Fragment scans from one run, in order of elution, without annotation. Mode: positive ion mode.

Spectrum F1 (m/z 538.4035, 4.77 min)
(163.113 5)
(183.118 3)
(201.121 3)
(233.071 5)
(247.233 8)
(265.257 3)
(300.241 24)
(300.288 100)
(301.289 18)
(302.142 3)
(319.151 3)
(337.108 3)
(353.116 3)
(519.260 3)
(519.307 3)
(535.230 3)
(535.272 6)
(536.335 7)

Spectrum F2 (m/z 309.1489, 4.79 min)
(107.048 11)
(155.138 6)
(161.063 6)
(162.041 7)
(162.065 11)
(163.077 9)
(185.087 6)
(211.169 7)
(229.083 13)
(235.069 13)
(267.109 11)
(273.185 11)
(277.126 8)
(289.160 6)
(290.186 8)
(291.194 13)
(293.210 7)
(309.147 100)

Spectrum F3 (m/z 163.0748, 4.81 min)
(105.033 72)
(163.074 100)

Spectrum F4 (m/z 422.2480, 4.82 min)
(99.044 38)
(111.086 37)
(113.064 50)
(171.137 34)
(180.988 51)
(184.089 31)
(191.106 29)
(211.088 41)
(211.104 37)
(229.114 36)
(293.101 43)
(336.109 33)
(374.132 29)
(386.218 30)
(405.259 32)
(420.144 31)
(420.256 31)
(422.250 100)

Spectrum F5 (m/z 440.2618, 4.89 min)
(109.105 20)
(130.055 21)
(144.108 19)
(156.178 20)
(164.057 18)
(171.094 19)
(233.078 100)
(243.102 19)
(275.160 19)
(275.202 21)
(284.153 31)
(293.206 34)
(294.195 25)
(302.164 22)
(389.222 22)
(403.183 22)
(422.250 20)
(438.250 20)

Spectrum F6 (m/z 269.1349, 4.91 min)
(155.069 9)
(167.105 6)
(177.099 6)
(183.127 6)
(211.088 4)
(221.162 6)
(223.141 6)
(223.182 6)
(227.087 5)
(233.174 9)
(235.092 5)
(242.137 9)
(249.220 6)
(251.130 6)
(251.200 16)
(267.162 6)
(267.200 6)
(269.135 100)

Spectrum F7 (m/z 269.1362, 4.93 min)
(79.046 42)
(95.085 77)
(107.087 38)
(125.103 49)
(139.115 43)
(159.116 60)
(177.108 42)
(177.132 88)
(178.134 50)
(179.142 47)
(180.152 48)
(211.202 44)
(212.140 41)
(213.082 48)
(240.129 38)
(253.171 100)
(263.103 36)
(267.155 44)

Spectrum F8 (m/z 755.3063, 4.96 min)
(157.035 4)
(195.116 5)
(219.148 5)
(253.163 4)
(313.180 7)
(335.164 4)
(365.145 4)
(411.217 4)
(575.219 8)
(635.238 11)
(635.272 7)
(695.238 7)
(695.286 17)
(696.300 10)
(697.300 9)
(753.297 4)
(753.365 5)
(755.305 100)

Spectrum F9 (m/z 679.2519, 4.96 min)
(311.196 3)
(335.086 4)
(335.210 2)
(337.034 4)
(337.103 50)
(338.083 8)
(338.112 5)
(339.105 4)
(363.218 3)
(365.134 100)
(366.134 25)
(367.145 3)
(411.244 2)
(439.230 2)
(445.238 3)
(448.235 2)
(677.353 3)
(677.378 3)

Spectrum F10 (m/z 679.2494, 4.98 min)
(210.113 2)
(239.104 3)
(261.131 3)
(337.018 4)
(337.103 72)
(338.106 11)
(351.195 2)
(365.046 6)
(365.134 100)
(365.219 3)
(365.229 3)
(366.140 20)
(367.155 3)
(369.188 2)
(407.206 2)
(519.714 2)
(658.385 2)
(677.340 3)

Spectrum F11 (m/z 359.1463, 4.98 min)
(98.061 10)
(107.085 8)
(125.094 9)
(129.084 8)
(133.100 8)
(155.060 9)
(163.074 100)
(167.070 13)
(185.097 12)
(213.114 9)
(241.107 8)
(243.196 8)
(265.250 10)
(311.220 10)
(329.121 8)
(341.195 27)
(343.183 10)
(343.251 8)

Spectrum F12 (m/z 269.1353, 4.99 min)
(109.096 11)
(155.126 11)
(161.092 9)
(163.065 8)
(167.066 6)
(210.161 11)
(223.125 6)
(233.139 9)
(249.123 6)
(249.142 6)
(251.127 9)
(251.163 16)
(251.205 13)
(252.192 9)
(267.160 13)
(267.185 6)
(267.229 6)
(269.137 100)

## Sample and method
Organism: Homo sapiens
Instrument: maXis
Run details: treatment: decomposition of donor body outdoors; clinical group: deceased; material: skin swab; extract: 80% methanol; method: reverse phase C18, positive ESI, maXis II
Study: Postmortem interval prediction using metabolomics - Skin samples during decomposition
